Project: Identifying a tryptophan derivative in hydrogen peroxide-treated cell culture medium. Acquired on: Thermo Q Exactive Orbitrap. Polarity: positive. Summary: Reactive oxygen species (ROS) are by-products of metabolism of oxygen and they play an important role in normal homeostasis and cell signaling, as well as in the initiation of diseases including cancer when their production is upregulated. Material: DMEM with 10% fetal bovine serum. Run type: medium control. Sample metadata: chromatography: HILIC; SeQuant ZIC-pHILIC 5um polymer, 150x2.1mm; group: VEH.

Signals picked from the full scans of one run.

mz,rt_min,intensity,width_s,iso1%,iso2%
82.014,11.99,2.7e4,11,-,-
282.034,12.02,4.2e4,11,-,-
183.383,12.02,2.7e4,11,-,-
277.104,12.02,2.5e4,17,-,-
246.155,12.04,1.4e5,13,-,-
360.149,12.04,1.3e5,15,-,-
400.140,12.04,1.3e5,23,-,-
286.152,12.04,1.1e5,18,-,-
250.092,12.04,4.5e4,22,-,-
221.116,12.04,4.2e4,338,-,-
381.078,12.04,3.9e4,13,-,-
157.074,12.04,3.9e4,34,-,-
284.145,12.04,3.4e4,14,-,-
576.192,12.04,3.1e4,13,-,-
195.036,12.04,2.8e4,15,-,-
171.005,12.07,6.0e4,11,-,-
165.127,12.07,5.1e4,13,-,-
165.050,12.07,4.8e4,14,-,-
144.951,12.07,2.9e4,15,-,-
298.096,12.09,3.4e4,19,-,-
281.056,12.09,3.1e4,33,-,-
184.028,12.11,3.0e5,16,-,-
192.987,12.11,4.6e4,10,-,-
195.042,12.11,4.3e4,21,-,-
214.968,12.11,3.4e4,11,-,-
178.059,12.11,3.3e4,28,-,-
248.982,12.11,2.6e4,7,-,-
250.050,12.13,2.1e5,63,7,7
240.127,12.13,1.3e5,14,-,-
231.097,12.13,7.5e4,14,24,22
228.036,12.13,6.5e4,33,-,-
236.113,12.13,6.5e4,14,-,-
112.087,12.13,6.4e4,152,-,-
100.022,12.13,4.6e4,17,-,-
111.075,12.13,3.7e4,45,-,-
406.690,12.13,3.4e4,29,-,-
397.183,12.13,2.7e4,50,-,-
199.049,12.13,2.6e4,12,-,-
260.073,12.13,2.6e4,12,-,-
218.149,12.16,1.7e5,14,12,-
